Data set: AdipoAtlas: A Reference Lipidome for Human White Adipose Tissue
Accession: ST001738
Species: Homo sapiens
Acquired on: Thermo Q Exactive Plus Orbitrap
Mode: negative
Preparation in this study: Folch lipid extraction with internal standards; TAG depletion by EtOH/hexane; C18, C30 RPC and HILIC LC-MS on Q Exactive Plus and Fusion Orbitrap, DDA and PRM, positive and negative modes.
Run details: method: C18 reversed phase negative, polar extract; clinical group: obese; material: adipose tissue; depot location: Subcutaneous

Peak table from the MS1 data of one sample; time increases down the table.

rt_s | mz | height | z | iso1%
903 | 596.451 | 1.9e5 | 1 | 36
903 | 482.457 | 1.9e5 | 1 | 40
903 | 553.463 | 7.7e4 | - | -
903 | 642.441 | 7.6e4 | 1 | 42
903 | 598.427 | 6.1e4 | 1 | 37
903 | 749.516 | 4.1e4 | - | -
903 | 627.380 | 3.7e4 | - | -
903 | 132.118 | 3.1e4 | - | -
904 | 798.529 | 4.7e4 | 1 | 68
905 | 160.976 | 1.0e5 | - | -
905 | 572.489 | 6.5e4 | 1 | 39
906 | 127.040 | 3.3e4 | - | -
908 | 857.518 | 1.4e5 | - | -
908 | 160.976 | 9.3e4 | - | -
908 | 598.854 | 4.7e4 | - | -
908 | 724.872 | 3.6e4 | - | -
908 | 628.873 | 3.0e4 | - | -
908 | 875.563 | 3.3e4 | - | -
908 | 773.524 | 3.3e4 | - | -
908 | 176.952 | 3.2e4 | - | -
911 | 771.518 | 2.8e5 | 1 | 53
911 | 883.534 | 1.6e5 | 1 | 51
911 | 874.560 | 7.3e4 | - | -
911 | 858.522 | 7.2e4 | - | -
911 | 718.855 | 6.9e4 | - | -
911 | 644.851 | 6.7e4 | - | -
911 | 577.332 | 3.2e4 | - | -
911 | 540.463 | 3.2e4 | - | -
912 | 216.937 | 5.6e4 | - | -
913 | 839.505 | 3.8e4 | - | -
915 | 656.825 | 3.1e4 | - | -
916 | 578.869 | 7.1e4 | - | -
916 | 842.516 | 3.8e4 | - | -
916 | 419.353 | 9.6e4 | 1 | 28
917 | 160.976 | 1.1e5 | - | -
917 | 230.766 | 6.1e4 | - | -
917 | 594.854 | 3.5e4 | - | -
918 | 234.761 | 4.7e4 | - | -
918 | 284.924 | 4.6e4 | - | -
918 | 588.837 | 4.2e4 | - | -
919 | 572.851 | 7.3e4 | - | -
919 | 296.890 | 6.2e4 | - | -
919 | 232.764 | 5.6e4 | - | -
919 | 640.839 | 4.1e4 | - | -
919 | 310.931 | 7.6e5 | - | -
919 | 774.529 | 2.3e5 | 1 | 42
919 | 650.868 | 1.3e5 | - | -
919 | 510.881 | 1.1e5 | - | -
919 | 146.966 | 9.5e4 | - | -
919 | 656.885 | 7.4e4 | - | -
919 | 536.884 | 6.8e4 | - | -
919 | 721.550 | 6.3e4 | 1 | 40
919 | 604.872 | 4.7e4 | - | -
919 | 401.925 | 4.6e4 | - | -
919 | 515.897 | 4.4e4 | - | -
919 | 298.887 | 4.4e4 | - | -
919 | 506.861 | 3.8e4 | - | -
919 | 395.908 | 3.7e4 | - | -
919 | 469.913 | 3.6e4 | - | -
921 | 228.903 | 4.2e4 | - | -
921 | 646.856 | 3.7e4 | - | -
921 | 364.877 | 3.7e4 | - | -
923 | 160.976 | 1.1e5 | - | -
927 | 800.545 | 3.0e5 | - | -
927 | 707.487 | 6.6e4 | 1 | 41
927 | 852.566 | 3.4e4 | - | -
929 | 851.563 | 1.0e5 | - | -
930 | 160.976 | 1.0e5 | - | -
931 | 937.511 | 5.4e4 | - | -
931 | 1005.499 | 3.3e4 | - | -
932 | 733.550 | 1.1e6 | 1 | 43
932 | 850.560 | 2.1e5 | - | -
932 | 801.535 | 1.6e5 | 1 | 49
932 | 869.524 | 1.0e5 | 1 | 47
932 | 868.532 | 6.0e4 | - | -
932 | 797.534 | 5.4e4 | 1 | 52
932 | 918.548 | 4.1e4 | 1 | 53
932 | 769.502 | 3.4e4 | - | -
935 | 1173.760 | 1.4e5 | 1 | 78
935 | 160.976 | 9.9e4 | - | -
939 | 160.976 | 1.0e5 | - | -
939 | 263.877 | 5.7e4 | - | -
940 | 824.545 | 3.5e5 | 1 | 54
940 | 892.532 | 8.1e4 | - | -
940 | 828.564 | 4.9e4 | 1 | 41
940 | 745.502 | 3.2e4 | - | -
940 | 538.484 | 8.7e4 | 1 | 39
944 | 960.519 | 3.8e4 | - | -
944 | 160.976 | 1.1e5 | - | -
944 | 759.566 | 5.3e4 | - | -
944 | 780.518 | 4.6e4 | 1 | 49
944 | 893.535 | 3.8e4 | - | -
946 | 826.561 | 2.1e5 | - | -
946 | 1175.776 | 1.6e5 | 1 | 75
946 | 763.560 | 4.4e4 | - | -
947 | 167.837 | 3.3e4 | - | -
949 | 827.565 | 9.4e4 | - | -
949 | 221.025 | 6.6e4 | - | -
949 | 160.976 | 1.2e5 | - | -
949 | 526.866 | 4.9e4 | - | -
949 | 265.875 | 3.3e4 | - | -
951 | 158.978 | 7.9e5 | - | -
951 | 105.017 | 6.0e4 | - | -
951 | 809.553 | 5.5e4 | - | -
951 | 178.978 | 3.4e5 | - | -
951 | 256.955 | 8.9e4 | - | -
951 | 160.935 | 6.0e4 | - | -
951 | 762.529 | 4.5e4 | - | -
951 | 812.545 | 4.4e4 | - | -
952 | 136.863 | 7.5e5 | - | -
952 | 100.904 | 1.5e5 | - | -
952 | 138.860 | 1.4e5 | - | -
952 | 205.014 | 6.2e4 | - | -
952 | 521.913 | 3.4e4 | - | -
952 | 310.931 | 7.3e5 | - | -
952 | 519.386 | 1.5e5 | 1 | 33
952 | 801.549 | 1.2e5 | - | -
952 | 116.921 | 4.8e4 | - | -
952 | 104.021 | 3.3e4 | - | -
953 | 100.905 | 2.0e5 | - | -
953 | 591.348 | 4.2e4 | - | -
953 | 518.390 | 3.6e4 | - | -
953 | 564.500 | 3.2e4 | - | -
953 | 204.017 | 4.2e4 | - | -
954 | 156.981 | 3.1e4 | - | -
957 | 1068.668 | 1.1e5 | 1 | 69
957 | 586.505 | 8.9e4 | 1 | 44
957 | 894.548 | 4.2e4 | - | -
958 | 879.571 | 3.7e4 | 1 | 41
959 | 1136.656 | 3.6e4 | - | -
960 | 944.508 | 6.1e4 | - | -
960 | 876.521 | 1.3e5 | - | -
960 | 1012.496 | 4.1e4 | - | -
961 | 102.902 | 9.4e4 | - | -
962 | 210.884 | 3.6e4 | - | -
962 | 334.897 | 3.2e4 | - | -
963 | 622.466 | 4.0e4 | 1 | 42
963 | 170.833 | 3.5e4 | - | -
963 | 158.975 | 5.6e5 | - | -
963 | 115.921 | 4.1e5 | - | -
963 | 165.979 | 1.2e5 | - | -
963 | 134.875 | 9.2e4 | - | -
963 | 333.898 | 7.8e4 | - | -
963 | 114.990 | 5.4e4 | - | -
963 | 178.865 | 3.8e4 | - | -
963 | 138.869 | 3.4e4 | - | -
964 | 544.450 | 4.9e5 | 1 | 37
964 | 808.534 | 2.7e5 | 1 | 45
964 | 136.872 | 9.0e4 | - | -
964 | 159.975 | 6.4e4 | - | -
964 | 591.329 | 3.4e4 | - | -
964 | 294.953 | 3.5e5 | - | -
964 | 188.894 | 4.6e4 | - | -
964 | 404.882 | 3.3e4 | - | -
965 | 134.865 | 1.1e6 | - | -
965 | 226.966 | 1.0e6 | 1 | 4
965 | 310.931 | 7.4e5 | - | -
965 | 180.973 | 6.7e5 | 1 | 4
965 | 159.979 | 2.2e5 | 1 | 16
965 | 739.537 | 1.7e5 | - | -
965 | 157.012 | 1.6e5 | - | -
965 | 788.545 | 1.3e5 | 1 | 47
965 | 178.949 | 8.8e4 | - | -
965 | 265.148 | 5.9e4 | - | -
965 | 146.901 | 5.2e4 | - | -
965 | 789.489 | 4.1e4 | - | -
965 | 124.991 | 4.1e4 | - | -
965 | 101.934 | 4.1e4 | - | -
965 | 531.237 | 4.1e4 | - | -
965 | 192.929 | 3.7e4 | - | -
965 | 815.506 | 3.6e4 | - | -
965 | 853.579 | 3.4e4 | - | -
965 | 325.184 | 3.3e4 | - | -
965 | 571.469 | 3.4e5 | 1 | 30
965 | 100.933 | 3.0e5 | - | -
965 | 227.967 | 1.3e5 | 1 | 15
965 | 788.524 | 1.1e5 | - | -
965 | 841.521 | 1.0e5 | - | -
965 | 784.550 | 8.5e4 | 1 | 35
965 | 144.904 | 6.9e4 | - | -
965 | 190.928 | 5.6e4 | - | -
965 | 720.497 | 5.4e4 | - | -
965 | 663.536 | 5.0e4 | 1 | 56
965 | 190.891 | 3.6e4 | - | -
965 | 335.896 | 3.2e4 | - | -
966 | 139.007 | 3.8e5 | - | -
966 | 198.922 | 6.8e4 | - | -
966 | 146.938 | 5.2e4 | - | -
966 | 387.114 | 3.2e4 | - | -
966 | 249.978 | 1.1e5 | - | -
966 | 156.929 | 3.9e4 | - | -
966 | 123.012 | 3.3e4 | - | -
967 | 130.983 | 1.1e5 | 1 | 15
967 | 112.988 | 4.5e4 | - | -
967 | 200.919 | 4.2e4 | - | -
967 | 112.940 | 3.4e4 | - | -
967 | 110.934 | 1.2e5 | - | -
967 | 842.525 | 5.0e4 | - | -
967 | 597.304 | 4.3e4 | 1 | 44
967 | 1019.515 | 3.8e4 | - | -
967 | 196.023 | 3.3e4 | - | -
968 | 570.466 | 6.0e5 | - | -
968 | 747.520 | 5.2e5 | 1 | 47
968 | 597.485 | 2.9e5 | 1 | 41
968 | 572.463 | 1.9e5 | - | -
968 | 154.933 | 8.3e4 | - | -
968 | 814.539 | 4.9e4 | - | -
968 | 746.542 | 3.9e4 | - | -
968 | 889.497 | 3.5e4 | - | -
968 | 756.518 | 3.4e4 | - | -
968 | 108.935 | 2.6e5 | - | -
968 | 722.506 | 1.4e5 | 1 | 30
968 | 802.538 | 5.0e4 | 1 | 55
968 | 154.923 | 3.7e4 | - | -
968 | 158.928 | 3.4e4 | - | -
968 | 1013.498 | 3.2e4 | - | -
969 | 789.527 | 6.1e4 | - | -
970 | 761.561 | 9.2e4 | - | -
970 | 127.040 | 3.2e4 | - | -
970 | 721.502 | 3.4e5 | - | -
970 | 531.349 | 2.6e5 | - | -
970 | 547.322 | 1.3e5 | 1 | 32
970 | 534.487 | 1.1e5 | - | -
970 | 749.525 | 6.5e4 | - | -
970 | 876.576 | 5.5e4 | - | -
970 | 530.353 | 5.4e4 | - | -
970 | 575.356 | 4.4e4 | - | -
970 | 298.980 | 3.4e4 | - | -
971 | 138.860 | 1.0e5 | - | -
971 | 128.035 | 8.7e4 | - | -
971 | 110.943 | 5.2e4 | - | -
971 | 707.487 | 4.5e4 | 1 | 66
971 | 747.600 | 3.9e4 | 1 | 58
971 | 309.174 | 3.7e4 | - | -
971 | 606.491 | 5.2e4 | 1 | 39
972 | 737.537 | 4.4e5 | 1 | 42
972 | 906.616 | 3.6e5 | 1 | 46
972 | 851.563 | 2.8e5 | - | -
972 | 108.935 | 2.4e5 | - | -
972 | 760.558 | 2.3e5 | - | -
972 | 117.000 | 1.4e5 | - | -
972 | 648.482 | 1.2e5 | 1 | 45
972 | 532.353 | 7.9e4 | - | -
972 | 764.555 | 6.9e4 | 1 | 49
972 | 974.603 | 4.4e4 | - | -
972 | 163.005 | 3.5e4 | - | -
972 | 694.472 | 3.4e4 | - | -
972 | 624.520 | 3.4e4 | 1 | 52
972 | 545.346 | 3.3e4 | - | -
972 | 860.609 | 3.2e4 | 1 | 53
972 | 877.579 | 3.2e4 | - | -
972 | 152.925 | 7.0e4 | - | -
972 | 584.489 | 5.9e4 | 1 | 35
972 | 782.534 | 5.1e4 | - | -
972 | 147.066 | 3.7e4 | - | -
973 | 110.934 | 1.2e5 | - | -
973 | 146.923 | 3.3e4 | - | -
973 | 451.291 | 1.2e5 | 1 | 25
973 | 514.275 | 6.0e4 | 1 | 29
973 | 535.491 | 4.3e4 | - | -
973 | 831.527 | 4.2e4 | - | -
973 | 580.519 | 4.2e4 | - | -
973 | 209.095 | 3.7e4 | - | -
973 | 528.463 | 3.6e4 | - | -
973 | 254.990 | 3.4e4 | - | -
973 | 762.564 | 3.3e4 | - | -
974 | 806.533 | 5.7e4 | 1 | 44
974 | 751.562 | 4.3e4 | - | -
974 | 799.549 | 4.1e4 | - | -
974 | 850.560 | 5.3e5 | - | -
974 | 687.541 | 2.7e5 | 1 | 43
974 | 788.553 | 1.9e5 | 1 | 44
974 | 750.507 | 1.8e5 | 1 | 54
974 | 808.550 | 1.7e5 | - | -
974 | 1450.132 | 1.5e5 | 1 | 104
974 | 776.523 | 9.7e4 | 1 | 47
974 | 918.548 | 4.5e4 | - | -
974 | 786.528 | 4.3e4 | 1 | 41
974 | 228.963 | 3.7e4 | - | -
974 | 818.562 | 3.6e4 | - | -
974 | 186.894 | 3.3e4 | - | -
974 | 748.604 | 3.2e4 | - | -
974 | 810.557 | 3.1e4 | - | -
975 | 799.527 | 7.7e4 | - | -
975 | 519.366 | 4.7e4 | - | -
975 | 818.534 | 3.3e4 | 1 | 69
975 | 383.353 | 3.1e4 | - | -
976 | 764.523 | 1.0e6 | 1 | 44
976 | 1452.138 | 7.2e4 | - | -
976 | 792.545 | 4.0e4 | - | -
976 | 127.040 | 3.4e4 | - | -
977 | 790.539 | 3.1e5 | 1 | 41
977 | 877.523 | 1.0e5 | - | -
977 | 809.553 | 8.7e4 | - | -
978 | 134.866 | 8.7e5 | - | -
978 | 606.510 | 3.9e4 | - | -
979 | 210.059 | 9.3e4 | - | -
979 | 138.860 | 9.3e4 | - | -
980 | 805.524 | 7.0e4 | - | -
980 | 945.510 | 4.8e4 | 1 | 59
980 | 782.638 | 9.2e5 | 1 | 45
980 | 883.540 | 3.2e5 | 1 | 48
980 | 178.978 | 2.5e5 | - | -
980 | 850.625 | 1.2e5 | 1 | 54
980 | 951.527 | 1.0e5 | 1 | 44
980 | 781.631 | 5.3e4 | - | -
980 | 878.527 | 4.7e4 | - | -
980 | 834.565 | 4.2e4 | - | -
980 | 861.547 | 4.2e4 | 1 | 63
980 | 832.512 | 3.6e4 | 1 | 55
980 | 747.530 | 3.6e4 | 1 | 49
981 | 134.865 | 9.0e5 | - | -
981 | 918.612 | 4.0e4 | 1 | 57
981 | 873.511 | 3.2e4 | 1 | 43
982 | 100.904 | 1.2e5 | - | -
982 | 659.513 | 4.1e4 | 1 | 46
982 | 1019.515 | 3.3e4 | 1 | 54
985 | 818.516 | 9.0e4 | - | -
985 | 384.935 | 4.7e4 | - | -
986 | 178.978 | 2.6e5 | - | -
986 | 762.508 | 8.2e4 | - | -
986 | 819.520 | 3.9e4 | 1 | 33
987 | 750.529 | 6.8e5 | 1 | 41
988 | 774.585 | 4.0e5 | - | -
988 | 139.007 | 1.9e5 | - | -
988 | 841.568 | 9.0e4 | 1 | 51
988 | 763.511 | 4.5e4 | - | -
990 | 720.497 | 2.9e5 | - | -
990 | 226.966 | 1.1e5 | - | -
990 | 775.588 | 1.1e5 | 1 | 19
991 | 912.519 | 1.1e5 | 1 | 47
992 | 773.581 | 9.0e5 | - | -
992 | 134.865 | 6.4e5 | - | -
992 | 844.532 | 3.6e5 | 1 | 43
992 | 721.501 | 1.5e5 | - | -
992 | 746.513 | 1.0e5 | - | -
992 | 745.566 | 9.9e4 | - | -
992 | 784.549 | 7.7e4 | 1 | 43
992 | 556.494 | 6.6e4 | 1 | 33
992 | 810.566 | 6.4e4 | 1 | 52
992 | 766.515 | 4.4e4 | - | -
992 | 836.581 | 4.2e4 | 1 | 43
992 | 817.535 | 3.3e4 | - | -
992 | 830.572 | 3.1e4 | - | -
992 | 884.519 | 3.6e4 | - | -
996 | 885.549 | 8.8e5 | 1 | 52
996 | 744.563 | 2.2e5 | - | -
996 | 829.569 | 1.7e5 | - | -
996 | 852.576 | 1.1e6 | 1 | 53
996 | 894.547 | 5.7e5 | 1 | 47
996 | 962.535 | 1.7e5 | 1 | 53
996 | 920.563 | 9.8e4 | 1 | 63
996 | 816.531 | 8.3e4 | - | -
996 | 740.524 | 6.2e4 | - | -
996 | 953.536 | 5.8e4 | 1 | 50
996 | 1030.522 | 5.3e4 | - | -
996 | 956.518 | 4.2e4 | - | -
996 | 988.551 | 3.1e4 | 1 | 57
998 | 121.029 | 8.1e4 | - | -
999 | 766.539 | 5.5e4 | - | -
999 | 855.585 | 4.4e4 | - | -
1000 | 139.007 | 2.2e5 | - | -
1000 | 668.508 | 1.7e5 | - | -
1000 | 794.534 | 1.5e5 | 1 | 49
1000 | 617.511 | 7.0e4 | 1 | 41
1000 | 820.550 | 6.1e4 | - | -
1000 | 893.587 | 4.7e4 | - | -
1000 | 878.592 | 4.0e4 | 1 | 55
1001 | 590.492 | 3.4e5 | 1 | 34
1001 | 178.978 | 2.1e5 | - | -
1001 | 747.518 | 1.3e5 | 1 | 40
1001 | 603.530 | 8.4e4 | 1 | 20
1001 | 644.547 | 7.0e4 | - | -
1001 | 761.581 | 6.9e4 | 1 | 55
1001 | 580.511 | 5.0e4 | 1 | 44
1001 | 676.492 | 3.3e4 | - | -
1001 | 688.492 | 5.6e4 | 1 | 44
1001 | 461.363 | 3.9e4 | 1 | 31
1002 | 669.511 | 7.2e4 | - | -
1004 | 100.905 | 1.1e5 | - | -
1004 | 239.059 | 4.3e4 | - | -
1004 | 165.041 | 4.0e4 | - | -
1005 | 554.514 | 2.4e5 | 1 | 35
1005 | 821.553 | 3.3e4 | - | -
1005 | 313.078 | 3.1e4 | - | -
1005 | 738.508 | 4.6e5 | 1 | 41
1005 | 764.523 | 2.4e5 | 1 | 44
1005 | 569.498 | 9.2e4 | 1 | 23
1005 | 806.496 | 3.6e4 | 1 | 41
1006 | 100.905 | 1.2e5 | - | -
1007 | 802.599 | 6.1e4 | - | -
1008 | 568.494 | 2.5e5 | - | -
1008 | 872.554 | 1.2e5 | 1 | 25
1008 | 831.585 | 4.7e4 | - | -
1008 | 854.522 | 3.6e4 | - | -
1009 | 132.868 | 8.4e5 | - | -
1009 | 819.550 | 3.4e4 | - | -
1011 | 870.547 | 9.2e5 | 1 | 49
1011 | 749.581 | 7.5e5 | 1 | 45
1011 | 834.565 | 1.9e5 | 1 | 57
